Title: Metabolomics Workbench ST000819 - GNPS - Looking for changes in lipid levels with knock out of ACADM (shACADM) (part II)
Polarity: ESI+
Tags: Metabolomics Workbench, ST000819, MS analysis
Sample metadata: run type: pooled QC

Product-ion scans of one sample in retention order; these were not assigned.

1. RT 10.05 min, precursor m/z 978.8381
74.0980=109
88.1132=304
100.1134=359
521.4478=131
521.4759=92
547.4504=118
547.4991=95
549.4875=142
575.5073=121
597.4691=99
599.4731=124
603.5290=149
626.5125=101
664.4865=87
820.7352=1615
826.7140=155
925.7911=92
943.7791=331
943.8217=93
961.8400=287
975.6140=162
978.8381=9999

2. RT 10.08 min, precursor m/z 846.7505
211.2051=208
237.2205=325
239.2364=218
245.2257=329
263.2360=1194
265.2519=352
285.2420=260
311.2574=239
313.2728=359
319.2621=220
339.2885=257
547.4662=7597
549.4821=9999
573.4814=7524
575.4968=7455
577.5122=386
601.5125=7690
603.5272=956
811.7123=836
829.7206=4868
844.0369=627
846.7460=6865

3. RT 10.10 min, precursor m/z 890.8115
59.0645=91
88.1140=3105
575.5008=383
577.5166=1948
579.5325=674
591.4981=93
603.5297=501
605.5465=157
617.5101=121
873.7476=497
887.9498=56
890.8024=9999

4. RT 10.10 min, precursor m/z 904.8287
74.0985=595
75.1020=85
88.1139=180
102.1286=2361
575.4971=85
577.5103=115
601.5225=77
603.5303=137
648.6270=146
886.8547=85
887.7218=127
904.8199=9999

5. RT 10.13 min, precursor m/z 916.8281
59.0644=73
88.1140=3818
601.5170=218
603.5318=1039
605.5468=1302
612.6012=65
615.4978=58
617.5054=90
899.7618=394
913.8784=92
916.8209=9999

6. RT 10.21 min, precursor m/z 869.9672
88.1143=9999
89.1183=2559
184.0708=780
264.2656=1246
549.4899=599
553.5096=902
572.5701=6488
572.5909=918
580.5600=616
587.4925=929
599.4988=3756
601.5019=1881
609.5853=631
782.5742=6180
851.7115=1119
852.7301=746
852.8031=1493
852.8497=1493

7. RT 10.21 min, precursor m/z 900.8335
261.2221=350
262.2260=314
263.2362=416
339.2880=390
340.2938=321
575.5008=660
576.5068=1317
577.5102=1439
598.4896=629
599.5007=3251
600.5048=7311
601.5095=8961
602.5198=8101
603.5235=8783
604.5375=3236
605.5394=3493
625.5168=370
626.5212=1377
627.5253=1976
865.7531=1457
883.7614=9999
897.8989=443

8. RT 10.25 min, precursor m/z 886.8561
261.2203=177
263.2364=494
327.2880=184
337.2733=242
339.2887=260
561.4838=176
563.5002=396
573.4848=346
575.4989=592
577.5141=277
587.4995=7484
589.5139=9999
591.5303=1280
599.4996=6110
601.5148=6992
603.5312=746
613.5160=832
615.5309=436
627.5316=357
851.7418=664
869.7532=5403
883.9351=220

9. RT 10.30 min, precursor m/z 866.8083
74.1009=100
88.1139=1100
369.3466=96
550.4732=194
551.4859=195
551.5103=637
577.5123=239
579.5201=399
580.5177=120
593.5153=202
863.9836=146
866.8003=9999

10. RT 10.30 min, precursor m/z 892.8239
59.0643=114
88.0779=52
88.1140=1870
550.4995=69
551.4923=54
575.5060=68
576.5023=64
577.5214=304
579.5288=200
605.5598=99
827.6499=73
832.7502=53
857.6901=90
857.7355=53
875.7258=87
875.7658=67
889.9628=96
892.8246=9999

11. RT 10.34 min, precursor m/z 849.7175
239.2365=209
263.2359=288
264.2393=131
313.2743=254
314.2749=166
547.4708=224
548.4716=438
549.4849=2646
550.4875=4450
551.4995=3994
552.5027=6533
575.4994=6186
576.5021=9999
577.5155=1562
578.5186=3222
603.5309=573
604.5338=1488
814.7317=159
832.7411=560
847.0388=217

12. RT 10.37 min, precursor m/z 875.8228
263.2365=830
264.2400=433
265.2519=412
313.2728=471
314.2768=267
339.2882=390
340.2921=279
552.5040=292
573.4858=351
574.4888=753
575.4981=7070
576.5016=9023
577.5129=7436
578.5162=8871
580.5315=337
601.5132=7109
602.5170=9999
603.5328=1088
604.5314=2593
840.7469=898
858.7553=5239
872.9754=622

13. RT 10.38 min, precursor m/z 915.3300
609.8640=584
610.8690=5043
611.8754=5385
612.8815=3476
613.8879=1395
614.8926=189
912.3907=67
915.3251=9999

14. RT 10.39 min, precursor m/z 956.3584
59.0640=423
74.0995=320
100.1120=122
576.5043=107
578.5220=127
601.5131=246
602.5118=157
625.4948=140
674.4969=104
922.3047=102
939.7783=59
939.9038=59
953.7772=103
956.3524=9999

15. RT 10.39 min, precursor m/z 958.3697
59.0643=402
74.0981=90
88.1140=88
102.1284=325
575.4941=53
958.3677=9999

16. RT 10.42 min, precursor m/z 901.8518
263.2365=561
339.2885=670
340.2919=374
551.4992=413
552.5033=626
575.5002=439
576.5037=708
577.5154=1868
578.5191=3221
599.4996=3228
600.5027=5311
601.5142=7196
602.5168=9999
603.5301=6249
604.5327=8665
605.5477=1202
606.5491=2439
627.5316=1767
628.5345=3866
866.7614=1414
884.7714=8388
898.9061=512

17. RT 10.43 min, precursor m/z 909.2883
102.1276=900
577.5165=519
578.5173=743
599.4906=762
600.4925=856
601.5182=1931
602.5196=2400
603.5275=1378
604.5380=2124
604.8389=1057
605.5435=1042
605.8259=646
605.8530=1287
606.5565=1230
606.8433=1158
607.8454=657
608.8444=548
609.8604=758
627.5457=928
628.5294=1024
884.7638=529
909.2877=9999

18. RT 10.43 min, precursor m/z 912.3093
203.1781=61
287.2388=61
565.5114=119
591.5317=1195
603.5190=81
606.8439=137
607.8513=1642
608.8588=1922
609.8633=1658
610.8689=1378
611.8753=879
612.8826=428
613.5134=215
613.8921=256
614.6248=64
614.8948=80
625.5198=332
627.5386=102
639.5360=94
894.8622=619
895.7724=344
912.3087=9999

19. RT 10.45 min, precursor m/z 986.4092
88.1127=1404
89.1150=63
102.1301=471
103.1308=86
116.1417=128
116.1481=67
824.7934=115
951.8495=83
986.4133=9999

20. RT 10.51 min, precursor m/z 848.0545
547.4731=2547
547.4880=2547
548.4643=1699
549.4762=1701
549.4961=1701
550.4891=1702
551.4879=2556
551.5128=4258
574.4900=9999
575.5052=870
576.4912=3483
576.5349=2613
578.5344=3489
602.5099=1335
602.5287=4453

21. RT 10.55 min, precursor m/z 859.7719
265.2520=94
313.2739=56
339.2874=55
529.4948=63
560.5199=68
561.5111=55
562.5260=146
563.5405=55
564.5482=89
574.4974=81
575.4966=277
577.5143=3838
579.5262=520
586.5401=59
603.5308=2210
605.5374=54
758.5651=55
841.7231=58
841.7473=166
842.7621=150
859.7665=9999

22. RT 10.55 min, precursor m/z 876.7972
239.2368=249
247.2416=157
263.2369=200
265.2520=569
313.2733=274
339.2887=304
551.5004=136
575.4981=3774
577.5132=9999
578.5228=127
578.9032=118
579.0925=350
579.5270=3469
601.6013=124
603.5284=8407
605.5397=1039
841.7550=145
859.7687=1579
873.9868=446
876.7921=5820

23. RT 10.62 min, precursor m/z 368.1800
88.1148=2762
89.1189=1563
101.0614=3328
102.0915=9941
102.1327=8368
116.1426=8725
119.0883=1806
151.1547=2035
159.1184=2784
186.1325=3011
215.1731=3237
280.0976=2771
291.1324=1883
295.2153=2844
326.3443=2991
333.2273=9067
333.2557=2015
333.2846=7053
351.2072=2068
351.2383=9999
351.2852=3448
351.3263=4137

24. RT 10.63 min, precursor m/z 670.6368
135.1181=292
136.1224=242
147.1180=322
148.1202=204
149.1230=170
161.1316=215
162.1367=295
175.1463=171
190.1712=157
203.1742=192
218.2018=137
221.2138=165
244.2094=157
259.2365=128
260.2431=262
261.2506=167
369.3519=1346
370.3553=5434
371.3583=9999
372.3613=7192
373.3641=2668
670.6293=8359

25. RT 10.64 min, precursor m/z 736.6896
88.0788=595
88.1140=6679
116.1458=451
179.0004=499
194.9890=243
334.1710=153
335.1573=77
369.3584=362
431.2858=550
431.3079=174
671.5944=108
687.6752=164
701.5746=1366
719.5212=168
719.5831=505
719.7073=150
719.7473=393
736.6897=9999

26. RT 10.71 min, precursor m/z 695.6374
135.1132=185
147.1184=137
148.1196=153
161.1313=245
162.1369=249
175.1477=133
220.2117=154
244.2086=224
261.2430=172
262.2587=203
287.2635=176
288.2722=194
289.2799=199
314.3012=136
369.3499=2702
370.3531=8329
371.3568=9999
372.3603=4377
579.5258=153
580.5350=9008
678.6023=136
695.6379=9115

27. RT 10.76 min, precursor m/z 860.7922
537.5135=381
561.5163=1752
563.5383=3103
565.5494=1017
565.5939=75
573.4857=126
575.5044=734
576.6011=101
577.4912=76
577.5261=358
587.5362=2993
589.5266=319
589.5564=365
601.5090=483
603.5358=881
759.5686=87
825.8389=272
825.8647=91
843.7681=986
843.8540=367
858.0092=123
860.7817=9999

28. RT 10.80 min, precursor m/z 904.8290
263.2358=181
265.2517=334
267.2664=134
339.2874=205
341.3035=270
575.5001=1023
577.5155=1191
579.5312=217
603.5286=8158
605.5439=9276
607.5598=3855
631.5615=2099
633.5762=174
869.7903=124
887.8010=924
901.9205=277
904.8229=9999

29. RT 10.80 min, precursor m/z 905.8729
263.2368=118
265.2518=240
339.2888=117
341.3028=158
575.5021=366
576.5047=660
577.5153=404
578.5197=757
580.5358=138
603.5302=5631
604.5338=8637
605.5455=6506
606.5482=9999
607.5615=1455
608.5657=2780
631.5607=660
632.5649=1529
870.7992=101
888.8041=901
902.9261=237

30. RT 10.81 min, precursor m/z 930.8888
263.2364=230
265.2516=156
339.2881=159
369.3366=117
573.4822=244
575.4991=813
577.5158=308
601.5154=6110
603.5309=4567
605.5475=1537
607.5645=410
629.5473=3865
631.5621=9999
633.5780=6897
657.5767=1335
659.5944=269
895.8074=285
913.8175=2033
927.8539=184

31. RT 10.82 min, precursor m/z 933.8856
602.5113=448
603.5274=4425
604.5317=7425
605.5376=901
606.5375=782
607.5532=300
608.5572=466
630.5526=387
631.5569=1388
632.5641=2800
633.5735=5314
634.5798=9999
635.5869=1794
636.5930=1941
660.5831=421
916.8338=1196

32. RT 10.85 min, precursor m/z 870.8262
573.4841=119
575.5036=116
579.5327=371
580.5351=987
581.5370=2304
582.5412=3152
583.5435=2009
596.5467=58
853.7266=53
868.0114=84
870.8222=9999

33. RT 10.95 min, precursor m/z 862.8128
561.5222=657
563.5358=4838
565.5505=4228
575.5007=953
577.5158=970
589.5518=6972
591.5674=703
603.5294=469
605.5439=79
617.5796=218
645.6189=88
827.7167=70
827.8488=132
845.7887=1315
845.8835=74
862.8136=9999

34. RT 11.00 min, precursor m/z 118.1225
58.0681=1442
72.0830=1745
74.0612=356
74.1030=180
75.1016=343
76.0743=129
76.1048=242
86.0984=9999
100.1138=600
101.0594=165
101.1221=1409
118.1244=8949

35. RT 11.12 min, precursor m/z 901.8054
578.5245=69
599.5095=58
600.5067=168
601.5145=599
602.5192=1398
603.5303=500
604.5352=917
628.5352=158
884.7703=485
901.7960=9999

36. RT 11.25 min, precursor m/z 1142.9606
369.3498=148
427.3552=101
429.3709=9999
445.3652=2763
1107.9203=199
1125.9344=1916
1142.9609=3225

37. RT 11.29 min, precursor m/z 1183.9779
369.3481=51
429.3701=4445
430.3765=99
445.3653=2102
446.3739=57
503.4156=268
737.6330=53
884.7780=193
1125.9326=73
1183.9893=9999

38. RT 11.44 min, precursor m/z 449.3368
59.0639=4506
59.0900=68
88.1149=179
102.1285=163
279.1408=81
285.1219=64
348.2025=65
350.3374=70
363.9807=62
366.2188=129
367.1704=72
368.3357=325
386.3539=106
387.0811=159
388.9641=85
389.0384=133
389.1598=106
389.2723=80
414.2831=77
414.3010=137
432.2654=101
449.3389=9999

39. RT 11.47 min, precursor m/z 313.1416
59.0630=268
88.1151=530
91.0560=7533
105.0288=449
149.0232=9999
170.1204=281
187.0327=371
193.0057=268
205.0862=3186
222.1202=249
226.9873=571
231.0873=271
239.0690=425
253.0810=289
253.2037=295
269.0319=834
278.2186=1301
295.2260=428
296.1913=742
296.2268=1252
296.2595=249
313.1441=5458

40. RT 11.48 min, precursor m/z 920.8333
201.1617=121
367.3362=262
369.3497=767
473.4389=142
535.4708=243
541.4991=149
621.5681=146
621.6042=106
623.5726=9130
647.5728=1485
647.6271=116
920.8366=9999

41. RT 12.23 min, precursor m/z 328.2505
59.0635=382
74.0993=504
81.0717=362
88.1139=3960
95.0873=381
98.9850=471
102.1291=992
153.0909=578
229.1966=421
247.2070=484
257.1906=503
265.2167=616
275.2001=3425
283.1725=587
293.2110=6625
293.2477=395
311.1531=563
311.1812=918
311.2204=7231
311.2583=490
311.2932=1138
328.2471=9999

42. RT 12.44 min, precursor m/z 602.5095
88.0752=54
88.1134=4067
212.1201=73
525.2302=66
585.4329=69
602.5154=9999

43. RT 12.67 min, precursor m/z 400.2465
74.0989=313
88.1134=9999
102.1289=521
116.1455=135
121.0659=155
132.1377=265
271.1530=672
315.1887=181
339.9686=198
341.1809=193
365.2980=140
365.3358=175
382.3156=220
383.2287=281
383.2771=993
383.3225=184
383.3488=184
400.2489=5493

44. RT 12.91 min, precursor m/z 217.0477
59.0645=1629
98.9762=9088
115.9633=787
116.1434=2825
133.9748=465
135.0025=563
137.0603=834
155.0693=1217
156.9806=481
157.0177=1397
157.1312=733
157.9745=459
158.0123=9999
173.0796=1046
175.9851=2364
180.9783=504
182.0808=728
182.1178=518
199.1305=645
200.0927=1589
200.1288=1279
217.0465=3432

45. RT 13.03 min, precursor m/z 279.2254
54.9895=135
57.0739=158
88.1140=2446
98.9767=7972
121.0288=371
149.0233=9999
158.0124=476
158.9963=6201
159.0325=4818
171.0354=220
173.0512=450
177.0063=158
177.0430=198
183.0359=112
201.0459=4695
205.0853=1252
218.9372=132
219.0172=438
219.0538=2704
219.0900=1229
261.2207=131
279.2285=1134

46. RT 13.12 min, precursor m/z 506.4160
88.1134=2446
102.1293=167
116.1436=9999
506.4181=4868

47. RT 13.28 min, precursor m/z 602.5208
88.0801=66
88.1137=3764
212.1205=139
525.2189=131
567.4828=61
602.5132=9999

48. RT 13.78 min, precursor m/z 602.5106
88.0797=88
88.1140=4233
132.1380=108
177.1058=62
212.1169=136
385.3191=53
391.3014=53
420.8208=69
515.3555=144
517.8710=91
520.2618=61
525.2194=138
525.8950=138
537.2557=186
540.8786=78
542.4421=62
567.4985=175
584.4770=65
585.4519=65
602.5140=9999

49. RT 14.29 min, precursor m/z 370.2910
74.0979=1222
88.1137=9999
95.0881=380
102.1294=5777
116.1445=1841
132.1356=491
133.1008=471
173.1252=403
265.9959=847
307.1812=553
309.9908=392
310.0281=408
317.2875=380
329.2406=522
335.1884=408
335.2493=391
353.1758=1413
353.2370=1186
353.2546=471
353.3004=890
353.3250=453
353.3415=1500

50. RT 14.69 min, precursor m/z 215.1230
59.0628=258
69.9631=968
71.9425=558
89.0374=410
113.9514=9999
127.1106=237
131.0822=1136
131.9617=1676
133.1016=288
151.1094=291
154.9770=9989
155.0774=311
155.1139=507
155.9964=394
172.9874=268
173.0893=493
173.1295=2629
174.0078=1379
180.0651=318
197.1173=1227
198.0743=463
198.1288=814

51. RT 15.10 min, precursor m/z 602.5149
88.0774=92
88.1137=3945
212.1193=119
542.8340=61
585.4437=63
602.5140=9999

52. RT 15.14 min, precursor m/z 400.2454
74.0984=309
88.1137=9999
102.1296=534
116.1432=194
121.0647=152
132.1386=400
165.0916=206
236.0235=153
271.1533=824
275.1123=124
279.9265=134
315.1867=133
339.9651=296
339.9954=133
341.1786=179
359.1400=147
365.3172=137
382.3172=346
383.2265=373
383.2788=1326
383.3444=254
400.2492=6054

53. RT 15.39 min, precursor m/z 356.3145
59.0639=342
74.0990=283
88.1137=9999
102.1289=2189
121.0655=298
161.0957=332
165.0912=336
227.1280=1452
233.1523=266
249.1845=742
253.1432=524
260.9356=321
296.0414=258
296.2951=317
297.1508=317
321.1664=304
321.2347=278
339.2036=1374
339.2527=643
339.2901=678
339.3272=749
356.3155=7802

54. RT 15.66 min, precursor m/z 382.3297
88.1136=9999
89.1191=255
102.0914=672
102.1283=1595
116.1453=838
280.9427=265
281.2450=265
295.1716=271
295.2133=290
305.2428=276
322.0569=324
322.2193=324
340.3228=333
347.2558=903
347.2946=735
365.1432=345
365.1630=474
365.2082=388
365.2315=366
365.2654=754
365.2976=1422
365.3522=323

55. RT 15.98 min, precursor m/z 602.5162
88.0777=88
88.1135=4443
212.1161=137
525.1949=60
602.5155=9999

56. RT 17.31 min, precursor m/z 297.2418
59.0637=853
88.1141=625
121.1002=542
126.0655=531
135.1188=460
149.0228=1072
150.0267=1300
183.1373=992
196.1414=743
210.1585=1692
214.1536=876
237.0062=802
237.1203=475
243.2100=738
251.2337=459
255.1349=770
261.2197=1217
279.1599=581
279.2307=7287
280.1712=1469
281.0523=1521
297.2393=9999

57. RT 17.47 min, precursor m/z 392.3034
57.0738=225
71.0880=354
113.1333=297
114.1365=134
121.0294=136
149.0232=9999
150.0266=5141
167.0338=1416
168.0372=715
261.1386=305
262.1516=248
271.9389=175
279.1591=442
280.1621=890
296.9154=220
314.9260=174
331.9501=191

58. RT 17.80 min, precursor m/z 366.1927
88.1135=3418
181.0570=122
201.0455=960
223.1061=208
254.9051=133
279.0926=9999
279.1825=108
282.1801=202
296.9161=272
314.9252=255
324.1896=150
331.2638=160
331.9508=334
348.9768=156
349.1977=156
349.2794=191
366.1974=3925

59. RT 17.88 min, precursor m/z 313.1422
55.0259=201
59.0664=762
82.0719=272
88.1130=339
91.0559=7099
91.0762=230
95.0854=176
121.0333=198
137.0620=211
149.0224=9999
154.1001=299
205.0853=3247
212.1331=350
239.0710=325
269.0307=296
277.2118=701
278.2184=803
295.2058=207
295.2262=413
296.2147=1242
296.2308=1279
313.1443=5419

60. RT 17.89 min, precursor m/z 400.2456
59.0657=311
74.0991=433
88.0773=524
88.1137=9999
102.1282=416
132.1401=722
165.0897=628
183.0943=227
199.0754=236
271.1503=1069
338.0057=231
339.9751=1274
340.1498=232
365.2107=400
365.2202=240
382.3171=669
383.1937=1230
383.2279=656
383.2672=260
383.2815=1640
383.3113=492
400.2450=6479
